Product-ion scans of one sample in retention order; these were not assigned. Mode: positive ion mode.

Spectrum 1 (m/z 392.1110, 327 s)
121.1014 (28), 140.0108 (28), 149.0431 (30), 162.8833 (19), 165.0850 (17), 182.0236 (16), 187.1458 (16), 215.0542 (21), 216.9839 (17), 254.8489 (17), 254.8668 (100), 267.0030 (21), 267.7774 (37), 269.1236 (42), 271.7764 (20), 295.8882 (47), 310.7974 (47), 312.8124 (37), 313.8017 (16), 327.9342 (61), 329.1832 (24), 329.2804 (33), 352.3910 (44), 354.2175 (19), 354.3785 (36), 374.2974 (23), 375.2570 (48), 378.2734 (18)

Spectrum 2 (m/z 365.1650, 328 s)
149.0291 (16), 177.1261 (13), 197.0641 (17), 224.8858 (11), 226.8747 (12), 233.0609 (12), 238.8164 (13), 256.1842 (11), 280.1025 (23), 294.8259 (21), 314.0093 (17), 315.1924 (11), 320.2313 (14), 322.3163 (12), 323.1776 (12), 324.0052 (15), 324.9799 (40), 325.1845 (17), 325.9869 (18), 326.3413 (82), 326.9676 (81), 327.0637 (27), 327.0818 (100), 327.3381 (20), 327.9584 (28), 327.9756 (18), 331.2235 (15), 347.1698 (12)

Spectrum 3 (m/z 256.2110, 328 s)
78.9992 (7), 111.0435 (9), 133.0042 (100), 133.1023 (8), 136.9369 (17), 139.0089 (10), 152.9872 (8), 153.0688 (10), 157.1024 (13), 160.9146 (8), 161.9977 (18), 162.9127 (8), 175.0192 (19), 175.0923 (32), 187.1003 (6), 197.1196 (17), 204.0788 (9), 206.0216 (10), 212.1983 (9), 215.0518 (12), 217.9537 (18), 218.0747 (9), 219.1400 (18), 220.2100 (11), 238.8942 (8), 241.1360 (25), 256.2097 (20)

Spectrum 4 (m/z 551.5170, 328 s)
89.0589 (100), 155.1118 (28), 168.0018 (31), 195.1687 (50), 215.1273 (38), 242.9301 (26), 252.8343 (35), 257.0176 (28), 368.8669 (28), 376.8525 (28), 393.2335 (31), 417.8750 (30), 431.0898 (33), 433.0439 (28), 443.1322 (39), 451.7680 (42), 452.2386 (33), 462.9491 (88), 467.9453 (25), 471.0830 (36), 473.0164 (33), 500.2684 (65), 508.2084 (46), 508.3021 (32), 509.2046 (27), 510.1217 (27), 534.9631 (59), 535.9766 (27)

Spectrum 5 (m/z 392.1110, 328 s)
97.0972 (84), 112.9656 (70), 141.9576 (29), 149.0496 (34), 184.0600 (38), 205.1551 (78), 210.9835 (41), 247.8904 (23), 254.8682 (57), 270.9921 (26), 275.9395 (100), 286.9066 (37), 294.2278 (23), 295.9023 (36), 310.9368 (76), 313.1708 (63), 331.2187 (23), 334.9662 (50), 345.9491 (37), 347.3117 (35), 352.3668 (48), 353.9844 (39), 354.1494 (27), 354.8216 (40), 356.2885 (34), 357.2716 (25), 375.2937 (50), 376.3468 (61)

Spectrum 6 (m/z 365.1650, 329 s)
119.0852 (24), 147.1201 (10), 173.0155 (12), 180.8717 (11), 197.0615 (23), 226.8737 (23), 239.1658 (11), 245.8433 (16), 251.2337 (19), 283.1436 (12), 283.9333 (13), 285.9451 (14), 286.0923 (20), 293.3268 (22), 295.9875 (14), 304.2445 (11), 324.0273 (18), 325.8255 (14), 326.3418 (100), 326.7470 (18), 326.9548 (13), 326.9706 (15), 327.0592 (16), 327.0790 (53), 327.1543 (11), 328.0747 (10), 347.1708 (15), 347.2394 (15)

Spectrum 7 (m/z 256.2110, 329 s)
75.0092 (20), 101.9403 (11), 123.1206 (10), 133.0005 (100), 133.9786 (14), 135.0982 (16), 137.9714 (12), 140.1410 (18), 148.9937 (27), 156.8688 (16), 168.9498 (23), 174.0021 (27), 175.0928 (15), 176.0030 (10), 177.0829 (15), 186.9137 (14), 187.0516 (10), 190.9874 (11), 197.0428 (14), 198.0217 (25), 200.1426 (14), 201.1170 (25), 202.1107 (14), 203.0672 (12), 209.0137 (16), 215.0755 (16), 240.1019 (13), 243.1309 (12)

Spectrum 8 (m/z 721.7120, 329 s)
79.1062 (10), 133.8704 (6), 155.8501 (6), 167.1504 (5), 279.9987 (5), 280.7520 (7), 303.8780 (8), 334.3112 (7), 350.4344 (7), 378.2925 (6), 379.2990 (5), 380.3143 (100), 381.3229 (14), 439.3783 (8), 440.3862 (5), 523.9921 (5), 542.9520 (8), 543.1396 (8), 558.9918 (5), 567.8325 (5), 588.3698 (6), 603.5657 (10), 647.7854 (5)

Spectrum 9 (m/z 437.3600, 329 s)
81.0709 (1), 81.0820 (2), 83.0847 (2), 148.1210 (1), 163.1409 (1), 168.0034 (2), 169.1025 (2), 175.1474 (2), 183.0841 (1), 185.1512 (1), 209.2037 (1), 210.1852 (100), 211.1881 (14), 227.2132 (8), 228.2119 (2), 277.1921 (2), 280.9730 (2), 315.1634 (1), 355.2485 (3), 376.3505 (2), 396.2615 (2), 396.4171 (2), 402.3305 (2), 402.9855 (2), 403.3576 (2), 419.3602 (5), 420.3412 (2), 420.3651 (3)

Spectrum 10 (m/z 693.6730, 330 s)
89.0612 (17), 131.0736 (15), 133.0861 (43), 173.0796 (13), 177.1133 (14), 213.1701 (13), 219.0749 (30), 221.1441 (13), 309.2850 (28), 311.2943 (100), 353.2844 (16), 411.3553 (18), 431.3879 (15), 448.3845 (20), 457.9446 (16), 482.5243 (14), 549.7192 (24), 551.6552 (14), 563.8134 (17), 564.9927 (15), 569.3434 (17), 570.3042 (15), 587.7158 (24), 621.7618 (32), 646.3437 (21), 675.6028 (14), 676.7078 (13), 678.5887 (19)

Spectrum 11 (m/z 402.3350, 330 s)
89.0569 (2), 135.9310 (2), 252.9295 (2), 273.9076 (4), 277.9709 (3), 279.9121 (2), 283.2646 (100), 284.2639 (21), 285.0836 (2), 285.2702 (6), 289.1737 (2), 297.2574 (2), 309.9258 (2), 315.8820 (2), 321.1143 (3), 331.1658 (2), 339.1481 (3), 361.0558 (3), 363.9317 (2), 365.1301 (2), 376.1897 (2), 377.2123 (3), 382.2578 (3), 384.3156 (4), 387.3275 (3), 387.9506 (3), 389.1827 (2), 394.4103 (3)

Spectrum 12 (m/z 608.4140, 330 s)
73.0277 (36), 89.0592 (25), 137.1308 (13), 139.0653 (43), 193.0384 (27), 217.1219 (14), 221.0889 (48), 265.0685 (18), 266.9966 (16), 281.1005 (31), 297.0595 (16), 309.0665 (14), 309.0898 (33), 309.1051 (26), 313.2704 (15), 322.9685 (14), 330.1644 (21), 355.0722 (100), 356.0777 (15), 415.0406 (15), 436.8340 (14), 446.1974 (17), 449.0639 (27), 468.9641 (20), 482.3618 (14), 501.5886 (22), 523.0568 (14), 591.3543 (14)

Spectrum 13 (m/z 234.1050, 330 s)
67.0561 (12), 81.0715 (7), 82.9803 (7), 83.0826 (14), 83.9682 (8), 93.0731 (11), 95.0866 (24), 99.1120 (8), 107.0856 (9), 108.9591 (15), 109.1003 (8), 112.9428 (7), 122.9328 (14), 125.9620 (13), 128.1058 (17), 131.9607 (12), 135.0428 (9), 154.9606 (23), 154.9732 (9), 163.1472 (31), 164.1481 (8), 166.9597 (18), 177.0563 (7), 181.1603 (31), 192.9305 (9), 194.0345 (8), 195.9280 (100), 198.1826 (40)

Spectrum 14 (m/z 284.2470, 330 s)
72.9408 (26), 136.9381 (39), 137.9667 (37), 155.0083 (34), 172.8674 (46), 173.8665 (23), 181.0281 (24), 184.8621 (41), 187.9147 (24), 199.0513 (100), 200.0262 (30), 201.8635 (40), 202.9220 (57), 204.9141 (38), 213.8900 (61), 215.8887 (28), 215.9821 (41), 225.8663 (46), 227.0015 (26), 227.0750 (28), 227.1435 (24), 228.0791 (26), 229.0102 (34), 240.2357 (42), 244.8905 (27), 248.2436 (24), 251.7943 (55), 269.1555 (24)

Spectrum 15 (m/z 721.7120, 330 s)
116.0766 (5), 225.1707 (6), 238.0354 (6), 247.2265 (4), 336.1221 (4), 336.3261 (7), 366.8048 (9), 379.3061 (7), 380.3163 (100), 381.3093 (9), 381.3241 (19), 430.9135 (4), 439.3955 (10), 445.1302 (5), 549.2102 (5), 550.6589 (5), 703.5929 (6), 719.6329 (6)

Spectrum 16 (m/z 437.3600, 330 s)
67.0557 (2), 95.0822 (2), 109.0948 (3), 125.0731 (3), 170.0032 (2), 175.1442 (3), 180.1789 (3), 193.0474 (2), 193.1624 (3), 195.0598 (2), 210.1843 (100), 210.2644 (2), 211.0315 (3), 211.1864 (16), 227.2097 (14), 228.2074 (2), 289.7845 (4), 331.2731 (3), 355.2314 (3), 356.2433 (2), 382.9843 (2), 395.1646 (2), 396.2623 (10), 396.4142 (2), 397.2713 (4), 402.9955 (4), 418.2427 (2), 420.3516 (7)

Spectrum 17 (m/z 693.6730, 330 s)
89.0638 (15), 115.0572 (30), 129.0513 (29), 133.0904 (12), 177.1033 (12), 237.1428 (19), 241.0680 (13), 311.2925 (100), 337.1385 (21), 352.2878 (58), 353.2825 (14), 369.2624 (13), 381.6923 (18), 411.1089 (14), 411.3465 (13), 420.3532 (16), 427.7113 (14), 430.7223 (18), 451.7430 (17), 464.7855 (12), 476.2964 (20), 531.0258 (14), 531.8202 (12), 609.9939 (27), 618.5255 (15), 621.4174 (15), 641.2978 (14), 657.4551 (21)

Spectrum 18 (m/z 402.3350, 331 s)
102.0607 (4), 155.0709 (7), 157.0854 (6), 159.8726 (9), 230.9116 (3), 231.1738 (3), 233.8527 (3), 251.1500 (6), 251.9120 (3), 269.9609 (4), 276.1317 (10), 283.2621 (100), 284.2679 (24), 288.2758 (3), 297.2834 (3), 302.8540 (3), 322.8858 (5), 326.2797 (3), 329.9540 (3), 341.2532 (5), 362.7079 (3), 363.8947 (5), 365.2249 (20), 384.2642 (3), 385.3109 (22), 389.0948 (3), 390.2416 (10), 402.3386 (20)

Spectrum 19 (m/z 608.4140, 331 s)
87.0506 (12), 89.0633 (27), 133.0881 (17), 202.9273 (14), 203.0620 (15), 207.0355 (21), 211.0142 (18), 221.0790 (27), 266.9931 (27), 278.2947 (18), 281.0534 (27), 281.0926 (13), 309.0970 (63), 327.0779 (13), 355.0724 (100), 408.0805 (14), 422.1475 (14), 434.3155 (13), 457.1873 (13), 471.4254 (21), 481.3040 (23), 488.0132 (14), 512.7548 (17), 528.1671 (13), 529.0388 (14), 534.9668 (15), 589.4200 (27), 602.4739 (12)

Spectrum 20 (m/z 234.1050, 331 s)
51.9405 (4), 107.0843 (9), 108.9641 (4), 109.0992 (10), 110.9772 (9), 113.9396 (5), 113.9484 (28), 118.0725 (4), 122.9329 (6), 125.9702 (10), 150.9735 (4), 173.0148 (5), 175.9144 (22), 178.1335 (8), 179.0721 (5), 181.1593 (4), 190.0151 (5), 190.1317 (4), 193.1447 (7), 193.9344 (8), 194.9507 (5), 195.9061 (6), 195.9294 (100), 196.9278 (10), 198.0902 (4), 206.9350 (3), 208.1804 (6), 217.1354 (4)

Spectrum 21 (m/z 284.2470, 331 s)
93.0731 (33), 95.0908 (41), 113.9686 (34), 133.9293 (49), 136.9316 (31), 161.9250 (70), 170.0269 (31), 172.8649 (69), 174.0007 (100), 184.8618 (37), 184.9136 (40), 199.0810 (34), 200.9156 (51), 202.9364 (64), 203.8814 (35), 212.9554 (65), 213.8934 (42), 214.8871 (35), 222.1533 (47), 226.8888 (52), 227.8772 (34), 240.1672 (88), 242.2390 (71), 243.0842 (45), 263.7094 (30)

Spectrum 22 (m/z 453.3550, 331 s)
155.0670 (27), 201.0218 (29), 202.1831 (32), 209.9219 (27), 210.1899 (27), 211.1944 (25), 224.0758 (23), 245.0271 (29), 262.1652 (33), 264.1957 (26), 297.1101 (22), 313.2674 (33), 327.0806 (26), 331.1139 (21), 333.3078 (30), 339.3393 (21), 354.7557 (22), 355.9163 (24), 370.9948 (40), 371.1568 (25), 395.2619 (27), 397.0281 (46), 409.1479 (53), 410.8858 (22), 412.1951 (32), 413.2651 (100), 413.3721 (30), 435.3600 (92)

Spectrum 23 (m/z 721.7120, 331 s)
125.0718 (10), 125.1373 (7), 131.0757 (9), 227.0530 (7), 378.2986 (9), 380.3158 (100), 381.3148 (38), 383.3406 (9), 439.3841 (26), 440.3915 (10), 474.6676 (8), 545.1480 (10), 553.9778 (9), 573.6808 (8), 705.6287 (8), 719.6402 (8)

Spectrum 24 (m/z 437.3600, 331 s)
81.0757 (20), 113.9759 (16), 119.0802 (19), 141.9654 (22), 149.0245 (28), 185.0179 (24), 210.1872 (100), 211.1880 (33), 227.2242 (14), 243.0558 (31), 247.9951 (23), 250.8516 (20), 270.1863 (16), 289.7836 (24), 313.1616 (36), 315.7902 (33), 331.0319 (15), 353.2332 (21), 355.2432 (28), 356.1924 (15), 357.1428 (23), 384.3223 (17), 386.2909 (18), 396.2697 (50), 396.4185 (35), 397.2662 (36), 402.3291 (14), 419.3659 (52)

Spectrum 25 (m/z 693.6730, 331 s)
73.0319 (8), 81.0737 (11), 136.0635 (9), 184.0800 (15), 214.1529 (11), 263.2290 (8), 311.1597 (9), 311.2968 (100), 325.1945 (9), 325.2435 (9), 352.2703 (28), 352.2877 (28), 353.4125 (8), 393.3364 (13), 447.3723 (9), 456.4078 (11), 489.9008 (8), 505.7186 (12), 527.1471 (8), 528.8643 (15), 558.4023 (11), 577.8958 (8), 583.6761 (11), 613.2274 (9), 621.2082 (9), 649.2251 (22), 653.2643 (13), 663.1754 (11)

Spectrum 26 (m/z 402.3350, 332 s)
111.0434 (5), 149.1310 (5), 161.0953 (3), 170.0001 (3), 201.8710 (8), 213.9540 (4), 234.9339 (5), 245.0985 (3), 277.1228 (15), 283.2639 (100), 284.2650 (24), 286.2708 (4), 293.0735 (8), 298.2839 (4), 312.9808 (5), 314.8598 (7), 316.9613 (4), 320.1757 (4), 321.2055 (4), 323.8650 (3), 323.8957 (4), 366.2326 (4), 375.9463 (5), 384.2652 (5), 389.1614 (10)

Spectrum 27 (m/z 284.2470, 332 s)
137.8905 (27), 140.8713 (69), 149.0992 (54), 155.0704 (17), 156.8723 (21), 159.9277 (17), 172.8621 (40), 175.1079 (23), 181.0921 (17), 182.9077 (16), 184.8639 (50), 185.8577 (27), 186.8814 (18), 193.0642 (16), 200.9739 (22), 201.8567 (43), 203.9290 (20), 204.9210 (19), 213.8869 (86), 214.8763 (39), 214.8883 (100), 240.2395 (23), 241.2377 (25), 241.8837 (29), 243.1236 (17), 245.9360 (17), 246.0623 (16), 246.1116 (34)

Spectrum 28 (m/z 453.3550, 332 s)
95.0846 (28), 113.9825 (13), 149.0262 (22), 155.0692 (30), 161.0984 (13), 163.9535 (10), 211.1957 (10), 243.8717 (14), 264.1191 (11), 290.8227 (34), 313.2756 (26), 326.9764 (10), 353.9101 (18), 361.1576 (11), 364.9016 (16), 369.3748 (13), 369.7963 (12), 372.7184 (11), 386.7388 (16), 399.0215 (17), 399.0371 (15), 409.1484 (26), 411.1540 (14), 413.2661 (100), 413.4070 (13), 414.2697 (21), 427.0443 (21), 453.3568 (18)

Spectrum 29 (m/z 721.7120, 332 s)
177.1134 (7), 380.3138 (100), 381.3199 (23), 405.1852 (7), 439.3841 (19), 706.1331 (8), 721.7141 (9)

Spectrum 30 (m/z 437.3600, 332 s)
71.0527 (40), 141.9684 (46), 156.9780 (55), 210.1869 (100), 227.2152 (36), 228.2180 (44), 287.7946 (43), 305.1480 (38), 310.1519 (74), 310.1673 (39), 311.1724 (43), 313.1337 (43), 313.1712 (37), 315.1402 (58), 315.8188 (45), 325.0978 (42), 337.9735 (70), 341.3008 (53), 355.2267 (53), 355.2464 (74), 355.7848 (49), 394.4275 (76), 395.2263 (43), 395.9728 (55), 396.2611 (52), 396.4187 (47), 419.1922 (60), 437.3647 (58)

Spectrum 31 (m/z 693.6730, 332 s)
57.0756 (15), 71.0886 (14), 83.0495 (11), 133.0928 (17), 177.1141 (39), 282.2747 (23), 309.2769 (14), 311.2946 (100), 311.3270 (12), 352.2917 (22), 353.2705 (11), 389.2028 (11), 411.3640 (21), 418.1475 (14), 432.3357 (17), 453.0746 (11), 486.7072 (13), 487.1057 (23), 500.2565 (14), 515.6569 (12), 521.1682 (19), 525.2104 (12), 592.1955 (11), 619.9860 (11), 637.9758 (18), 652.5550 (13), 677.7071 (13), 679.4216 (17)

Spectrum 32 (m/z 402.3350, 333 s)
89.0583 (9), 131.0826 (7), 195.1004 (7), 201.1100 (12), 209.0810 (4), 228.9012 (6), 233.0675 (7), 251.0467 (4), 259.8997 (5), 267.1634 (6), 271.9940 (5), 283.2632 (100), 284.2608 (11), 284.2749 (11), 285.2806 (7), 288.0892 (15), 289.8553 (5), 291.3264 (6), 295.2027 (4), 297.2836 (7), 303.9156 (4), 306.9999 (5), 322.0165 (4), 343.2511 (4), 344.2371 (5), 381.1915 (6), 385.1603 (4), 385.3300 (4)

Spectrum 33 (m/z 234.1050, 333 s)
83.9486 (4), 85.9498 (3), 92.9668 (15), 94.9442 (4), 108.9631 (9), 113.9398 (11), 122.9298 (7), 124.9926 (4), 125.9709 (5), 131.0085 (7), 149.1334 (5), 151.0428 (3), 153.0658 (3), 154.0995 (7), 155.9745 (5), 175.9125 (4), 187.0048 (3), 192.0730 (4), 192.9750 (3), 194.1003 (3), 195.0085 (6), 195.9306 (100), 195.9818 (5), 196.9358 (5), 198.1830 (3), 213.9130 (7), 213.9384 (4), 220.1610 (4)

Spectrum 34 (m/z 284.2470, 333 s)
125.1134 (34), 133.0698 (39), 137.9625 (37), 156.9182 (35), 157.0912 (23), 175.8613 (32), 179.0457 (37), 184.8537 (29), 184.8654 (26), 198.8655 (22), 202.1317 (22), 202.9225 (26), 205.9069 (21), 213.8844 (100), 213.8975 (24), 217.8857 (29), 226.9479 (19), 240.2358 (24), 242.2160 (29), 242.2871 (47), 242.9056 (27), 242.9926 (19), 266.1742 (19), 267.1549 (34), 269.1528 (23), 269.8845 (19), 270.2815 (17), 270.9043 (20)

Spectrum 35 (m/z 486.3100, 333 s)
89.0618 (65), 98.9749 (90), 111.0370 (54), 121.0981 (76), 133.0835 (54), 163.1503 (41), 174.0063 (44), 194.9614 (41), 244.8155 (46), 257.2467 (54), 259.1212 (50), 261.0379 (53), 272.8074 (100), 290.7998 (79), 307.0728 (46), 321.3055 (49), 344.0377 (68), 367.1023 (93), 367.8011 (44), 371.8210 (76), 381.7284 (43), 385.8079 (49), 400.8207 (43), 403.1696 (47), 408.1021 (57), 408.1316 (96), 470.2956 (65), 471.4075 (69)

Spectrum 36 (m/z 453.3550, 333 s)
99.0451 (19), 140.0728 (15), 149.0225 (23), 155.0720 (45), 211.8675 (16), 213.0617 (18), 217.8960 (15), 254.8952 (18), 269.0765 (16), 279.1512 (16), 281.1160 (24), 282.8039 (22), 291.1696 (16), 297.1346 (20), 301.1354 (28), 309.0992 (31), 312.7570 (26), 313.2729 (49), 314.2863 (29), 326.7903 (15), 374.3056 (24), 409.1569 (21), 412.9599 (15), 413.2613 (100), 415.0473 (15), 434.7921 (19), 435.3394 (18), 439.2883 (18)

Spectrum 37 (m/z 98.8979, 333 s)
51.8802 (84), 54.4675 (67), 60.8779 (59), 60.9611 (67), 63.6494 (68), 63.8517 (77), 65.7160 (100), 65.8213 (76), 74.1710 (56), 75.3245 (66), 83.3507 (83), 84.4055 (56), 86.4720 (61), 96.4660 (75)

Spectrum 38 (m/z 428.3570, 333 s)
93.0686 (1), 151.1481 (1), 183.0073 (2), 184.1288 (1), 221.2232 (2), 242.1781 (1), 251.8351 (3), 256.8589 (2), 306.8925 (2), 309.2795 (100), 310.2813 (19), 311.2934 (16), 312.3007 (4), 313.2694 (2), 320.2824 (3), 326.9623 (5), 326.9781 (2), 337.3152 (1), 341.0737 (2), 348.1455 (1), 349.9863 (3), 351.9048 (1), 380.4344 (1), 384.0573 (1), 386.9486 (2), 390.0385 (1), 415.0327 (3), 423.8186 (1)

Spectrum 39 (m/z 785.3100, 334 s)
193.0489 (35), 227.1257 (86), 238.2197 (45), 265.0723 (29), 290.1408 (41), 306.0101 (31), 309.0942 (37), 314.2716 (31), 405.2196 (58), 452.6856 (70), 460.3780 (30), 507.2474 (42), 511.4049 (86), 512.4069 (87), 522.3118 (100), 537.7301 (80), 542.1254 (64), 551.4896 (35), 568.4572 (40), 575.9340 (54), 590.9293 (32), 666.7066 (37), 720.2418 (50), 739.2019 (63), 739.2303 (50), 740.2232 (37), 740.2522 (31), 766.5680 (37)

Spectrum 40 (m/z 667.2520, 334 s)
87.0397 (8), 89.0544 (8), 173.0769 (9), 252.2694 (8), 258.9536 (13), 283.2532 (61), 283.2659 (35), 311.2951 (100), 312.3040 (16), 347.1696 (8), 353.0194 (8), 364.0656 (9), 381.1964 (32), 423.3291 (8), 427.0910 (7), 427.2444 (9), 436.7563 (11), 447.3036 (15), 488.7778 (7), 498.0409 (17), 529.0040 (17), 531.3970 (9), 541.8752 (10), 543.0713 (8), 557.0718 (11), 625.2595 (9), 651.4414 (14), 667.2521 (13)

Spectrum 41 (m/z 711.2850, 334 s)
87.0454 (23), 93.0752 (22), 131.0672 (16), 133.0848 (22), 153.0486 (17), 173.0860 (23), 193.1477 (17), 229.1503 (18), 249.0945 (19), 312.2950 (52), 325.0856 (18), 425.3242 (18), 439.3432 (19), 451.3471 (36), 485.1238 (49), 503.2425 (17), 537.4832 (25), 541.6665 (21), 547.1494 (33), 550.2305 (19), 552.5170 (18), 565.2667 (25), 568.3143 (17), 652.8987 (17), 666.5594 (18), 675.4572 (100), 692.6823 (22), 703.9149 (58)

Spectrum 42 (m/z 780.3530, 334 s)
133.0856 (8), 155.0728 (8), 193.0461 (11), 260.0963 (9), 265.0717 (31), 280.1016 (7), 281.0961 (7), 289.1274 (14), 309.0990 (19), 385.0756 (8), 427.0901 (11), 429.1021 (10), 457.1121 (34), 488.5760 (7), 495.4517 (7), 501.1380 (100), 501.1751 (12), 502.1647 (14), 509.4187 (7), 509.4540 (7), 545.1703 (9), 601.1898 (12), 611.1611 (8), 633.9111 (9), 666.0925 (7), 690.3416 (9), 701.4111 (7), 747.9543 (10)

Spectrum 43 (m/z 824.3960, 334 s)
73.0297 (24), 103.0291 (15), 103.0391 (17), 149.0801 (35), 155.0721 (16), 157.0850 (15), 193.0469 (23), 195.0396 (15), 265.0728 (20), 267.0806 (29), 309.0974 (34), 309.1111 (19), 429.1161 (15), 446.3157 (15), 453.1690 (19), 485.3545 (17), 501.1338 (59), 502.1332 (54), 523.4694 (25), 525.1923 (17), 545.1716 (100), 546.1603 (17), 551.4933 (70), 552.4989 (28), 578.1880 (22), 628.0775 (17), 628.3739 (19), 771.1059 (21)

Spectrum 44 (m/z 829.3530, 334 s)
98.1061 (45), 161.0426 (41), 267.0060 (44), 313.2681 (72), 355.0780 (100), 365.3104 (50), 377.2999 (44), 450.3038 (46), 453.1418 (37), 467.3741 (38), 472.9521 (31), 499.6537 (60), 522.4832 (33), 538.7396 (35), 573.4503 (49), 593.6775 (35), 602.6193 (48), 631.2214 (31), 632.1709 (55), 656.8943 (47), 700.6447 (34), 735.4468 (45), 743.4364 (91), 757.4549 (36), 787.6614 (55), 793.6815 (34), 809.6706 (36), 821.8436 (50)

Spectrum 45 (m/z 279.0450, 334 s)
121.1069 (5), 166.0717 (6), 171.0822 (6), 172.8632 (4), 173.0529 (4), 195.9322 (6), 201.0482 (100), 202.0465 (7), 213.8905 (4), 238.0495 (8), 241.8790 (7)

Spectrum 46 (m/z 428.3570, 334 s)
83.0863 (3), 93.0686 (3), 97.9689 (5), 128.0626 (3), 133.0857 (5), 139.1156 (3), 172.8678 (4), 197.0585 (4), 201.9101 (3), 239.9597 (3), 257.0919 (13), 266.7942 (4), 274.9339 (3), 309.2810 (100), 310.2813 (17), 311.2808 (12), 311.2993 (38), 312.1017 (3), 312.2951 (27), 312.9004 (4), 319.7727 (5), 333.7211 (4), 339.1339 (3), 347.8306 (8), 383.2588 (4), 385.0845 (4), 399.8157 (4), 402.2620 (5)

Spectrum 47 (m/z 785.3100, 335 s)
89.0577 (76), 161.0518 (93), 309.0941 (61), 376.0950 (100), 414.3016 (45), 423.3036 (81), 426.0243 (50), 432.1073 (49), 439.3460 (46), 453.2397 (50), 483.3669 (51), 498.3832 (49), 500.3479 (46), 502.1382 (54), 511.2614 (42), 511.3853 (54), 541.8254 (57), 554.5524 (57), 579.5219 (42), 579.5371 (89), 709.4885 (73), 730.8206 (47), 739.2102 (95), 739.2382 (77), 740.2330 (55), 746.3599 (65), 767.6939 (61), 785.3052 (82)

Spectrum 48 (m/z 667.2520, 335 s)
89.0625 (8), 97.0645 (10), 101.0614 (9), 124.9930 (9), 247.9612 (16), 283.2516 (20), 283.2665 (40), 311.2945 (100), 312.2991 (15), 313.3082 (8), 339.0475 (9), 366.2034 (12), 409.2643 (12), 411.3079 (24), 492.3478 (8), 500.8770 (9), 502.2629 (7), 522.6838 (13), 524.9191 (8), 532.3829 (19), 537.4975 (9), 547.3320 (15), 603.8857 (9), 614.6991 (11), 627.4965 (8), 630.5832 (10), 632.6536 (7), 649.3150 (11)

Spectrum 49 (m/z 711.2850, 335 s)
133.0864 (25), 232.9915 (19), 243.9761 (19), 310.3086 (19), 313.2707 (26), 328.9384 (22), 349.2144 (25), 367.2315 (42), 370.1979 (100), 390.3336 (45), 411.0778 (23), 412.3031 (25), 439.3489 (23), 453.3525 (26), 472.2531 (43), 473.1090 (55), 495.4633 (23), 537.4916 (26), 565.5223 (31), 585.1971 (46), 599.7122 (29), 644.4261 (25), 645.4382 (35), 674.5038 (25), 694.6640 (25), 696.3552 (19), 702.4655 (19), 703.0421 (29)

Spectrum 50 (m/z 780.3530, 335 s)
133.0898 (51), 155.0742 (25), 188.1105 (23), 245.0975 (44), 265.0667 (50), 265.0840 (23), 291.0363 (26), 294.2604 (34), 309.1017 (73), 343.3117 (49), 367.9765 (37), 385.0664 (30), 414.3300 (46), 429.1075 (22), 457.1093 (23), 481.1814 (24), 487.6712 (33), 501.1471 (100), 502.1322 (30), 509.4629 (24), 537.4868 (36), 545.1676 (25), 567.7799 (25), 585.0375 (27), 593.6755 (23), 716.5809 (24), 745.3596 (32), 768.4760 (43)

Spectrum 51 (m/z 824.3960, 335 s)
149.1333 (12), 175.1455 (11), 249.2280 (13), 265.0723 (20), 272.2069 (13), 283.2701 (12), 289.1320 (19), 309.0975 (22), 310.1023 (17), 313.2711 (10), 426.7737 (12), 429.1223 (23), 473.1431 (17), 501.1314 (100), 523.4814 (15), 537.4752 (30), 539.5038 (12), 545.1655 (38), 550.4734 (15), 551.2257 (10), 551.4736 (13), 551.5199 (22), 552.5123 (27), 559.6615 (29), 636.4045 (10), 637.9894 (16), 676.0793 (16), 703.9086 (12)

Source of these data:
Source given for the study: Lecanicillium psalliotae
Mass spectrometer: Xevo TQ MS
This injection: strain: H35
Dataset: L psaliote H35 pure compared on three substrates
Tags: Hyperparasite fungi
